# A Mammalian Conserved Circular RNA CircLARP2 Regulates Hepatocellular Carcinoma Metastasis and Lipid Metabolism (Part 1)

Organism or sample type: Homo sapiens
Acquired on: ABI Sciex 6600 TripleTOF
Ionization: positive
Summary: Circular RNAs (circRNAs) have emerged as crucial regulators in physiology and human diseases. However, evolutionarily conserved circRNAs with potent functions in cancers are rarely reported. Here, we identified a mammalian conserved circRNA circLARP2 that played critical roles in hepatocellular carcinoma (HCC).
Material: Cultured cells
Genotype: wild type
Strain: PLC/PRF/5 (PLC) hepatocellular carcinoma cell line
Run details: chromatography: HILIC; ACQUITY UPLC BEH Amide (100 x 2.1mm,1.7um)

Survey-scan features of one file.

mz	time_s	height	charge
298.096	48	7.5e6	1
205.068	48	7.4e6	-
256.820	48	2.9e6	-
254.823	48	2.3e6	-
244.079	50	1.8e7	1
210.133	50	6.8e6	-
232.154	50	4.9e6	-
230.124	50	4.8e6	-
218.138	50	4.2e6	-
206.893	50	2.0e6	-
485.358	50	1.8e6	1
243.182	50	1.7e6	-
226.044	50	1.6e7	1
216.922	50	1.1e7	-
265.111	50	9.9e6	-
232.115	50	9.4e6	-
223.141	50	6.8e6	-
206.039	50	4.6e6	-
218.919	50	4.2e6	-
232.896	50	2.2e6	-
357.087	50	2.1e6	-
287.109	50	2.0e6	-
260.052	50	2.0e6	-
255.083	50	1.9e6	-
262.090	50	1.8e6	-
249.060	51	9.9e6	1
379.069	51	2.2e6	-
226.951	52	2.3e7	1
285.094	52	1.6e7	1
210.050	52	1.1e7	-
280.091	52	1.0e7	1
242.925	52	6.8e6	-
312.040	52	5.4e6	-
316.211	52	5.0e6	-
270.977	52	3.3e6	-
430.912	52	3.0e6	-
362.925	52	2.9e6	-
253.068	52	2.4e6	-
294.938	52	2.2e6	-
346.024	52	1.9e6	-
301.067	53	1.1e7	1
202.086	53	1.0e7	1
258.109	53	7.6e6	1
205.097	53	6.1e6	1
252.092	53	5.9e6	-
271.114	53	5.7e6	-
219.112	53	5.3e6	1
296.065	53	3.0e6	-
269.041	53	2.9e6	-
389.113	53	2.2e6	-
226.023	53	2.2e6	-
245.135	53	2.2e6	-
205.131	53	2.1e6	-
599.389	53	2.0e6	-
268.096	53	2.0e6	-
335.105	53	2.0e6	-
239.115	53	2.0e6	-
265.034	53	1.9e6	-
306.263	54	7.8e6	1
367.131	54	7.2e6	1
259.151	54	2.8e6	-
284.219	54	2.3e6	-
309.126	54	2.3e6	-
295.177	54	2.0e6	-
431.094	54	1.7e7	1
239.088	54	7.4e6	-
344.142	54	4.1e6	1
269.200	54	3.7e6	1
469.050	54	3.4e6	-
200.200	54	2.4e6	-
273.166	54	2.4e6	-
267.185	54	2.1e6	-
255.062	55	3.9e6	-
217.106	55	2.6e6	-
430.242	56	4.5e6	-
226.180	56	1.8e6	-
234.206	56	1.7e6	-
272.257	56	1.7e6	-
334.294	57	1.2e7	1
266.151	57	3.5e6	-
477.224	57	3.1e6	1
475.208	58	2.7e6	-
328.224	58	2.7e6	-
356.276	58	2.0e6	-
273.090	59	1.1e7	1
228.232	59	7.5e6	1
312.250	59	4.5e6	-
228.195	60	6.1e6	-
202.216	60	5.9e6	-
241.133	60	2.6e6	-
211.122	61	1.6e7	1
421.316	61	6.1e6	1
449.347	61	5.9e6	1
250.177	61	2.4e6	-
477.379	61	1.6e7	1
436.316	61	1.4e7	1
393.285	61	8.6e6	1
463.363	61	5.7e6	-
453.166	61	4.6e6	1
415.210	62	9.0e6	-
